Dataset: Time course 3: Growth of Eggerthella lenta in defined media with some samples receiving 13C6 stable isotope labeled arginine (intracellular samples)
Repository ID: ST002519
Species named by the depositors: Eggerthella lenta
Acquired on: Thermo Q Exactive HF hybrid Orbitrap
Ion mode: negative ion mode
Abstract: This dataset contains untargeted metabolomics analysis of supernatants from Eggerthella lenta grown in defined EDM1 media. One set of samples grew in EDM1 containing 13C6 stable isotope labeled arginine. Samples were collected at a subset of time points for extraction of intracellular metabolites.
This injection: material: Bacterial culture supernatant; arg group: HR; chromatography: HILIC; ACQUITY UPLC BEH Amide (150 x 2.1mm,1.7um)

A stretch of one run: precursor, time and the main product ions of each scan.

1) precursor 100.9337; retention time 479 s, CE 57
100.934 2
100.926 5
99.926 100
99.904 1

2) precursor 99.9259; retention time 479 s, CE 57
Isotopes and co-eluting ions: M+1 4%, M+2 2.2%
99.926 100
99.903 1

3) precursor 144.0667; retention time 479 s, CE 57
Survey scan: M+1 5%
144.066 3
116.928 3
115.921 100
99.926 15

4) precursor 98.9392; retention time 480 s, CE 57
83.981 100
82.954 96

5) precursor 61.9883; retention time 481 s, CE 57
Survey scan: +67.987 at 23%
61.988 100

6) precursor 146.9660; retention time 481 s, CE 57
123.946 3
102.949 4
61.988 100

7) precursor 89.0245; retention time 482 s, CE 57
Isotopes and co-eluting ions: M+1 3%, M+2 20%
89.024 100
67.659 10

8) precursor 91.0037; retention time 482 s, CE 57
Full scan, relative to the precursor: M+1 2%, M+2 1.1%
68.746 100
61.690 84

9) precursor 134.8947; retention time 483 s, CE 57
134.895 100
100.926 1
99.926 18
95.950 1

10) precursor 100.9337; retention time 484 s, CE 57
100.934 2
100.926 4
99.947 1
99.926 100

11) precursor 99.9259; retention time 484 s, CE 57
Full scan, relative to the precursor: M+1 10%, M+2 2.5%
99.926 100
97.932 1
61.026 1

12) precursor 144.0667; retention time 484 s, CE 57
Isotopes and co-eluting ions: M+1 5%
144.066 4
116.929 4
115.921 100
99.926 20

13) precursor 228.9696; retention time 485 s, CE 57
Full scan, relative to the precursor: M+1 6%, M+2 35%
218.326 33
195.278 35
119.525 35
115.921 100
110.136 37
105.156 33
80.399 34

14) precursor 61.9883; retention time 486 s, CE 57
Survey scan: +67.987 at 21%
61.988 100

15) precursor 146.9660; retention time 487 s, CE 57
123.946 4
61.988 100

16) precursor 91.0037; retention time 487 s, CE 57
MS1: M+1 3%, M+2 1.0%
80.029 100
56.696 81

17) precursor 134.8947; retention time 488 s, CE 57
134.895 100
99.926 23
66.091 1

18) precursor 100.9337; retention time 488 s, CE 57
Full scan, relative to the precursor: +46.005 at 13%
100.934 1
100.926 5
99.948 1
99.926 100

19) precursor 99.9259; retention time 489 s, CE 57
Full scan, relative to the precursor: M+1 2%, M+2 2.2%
99.926 100
93.898 1

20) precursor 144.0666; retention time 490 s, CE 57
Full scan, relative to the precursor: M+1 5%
144.066 5
116.928 5
115.921 100
99.926 17

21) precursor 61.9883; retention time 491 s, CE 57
61.988 100

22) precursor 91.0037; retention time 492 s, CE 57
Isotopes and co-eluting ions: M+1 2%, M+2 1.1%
79.435 75
63.324 100
57.534 80

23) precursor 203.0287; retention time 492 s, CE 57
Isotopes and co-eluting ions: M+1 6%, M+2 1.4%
203.029 6
159.002 4
118.051 14
99.926 5
72.009 4
61.988 100

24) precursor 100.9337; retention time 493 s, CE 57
100.933 100
61.931 33

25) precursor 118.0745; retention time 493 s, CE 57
74.025 100
72.009 66

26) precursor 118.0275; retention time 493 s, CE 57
100.926 7
74.025 100
72.009 66

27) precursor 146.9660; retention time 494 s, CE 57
102.949 4
61.988 100

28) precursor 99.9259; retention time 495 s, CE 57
99.926 100
83.073 1

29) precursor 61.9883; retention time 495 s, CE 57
61.988 100

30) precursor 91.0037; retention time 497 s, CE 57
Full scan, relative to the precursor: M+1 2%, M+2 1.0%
75.843 100
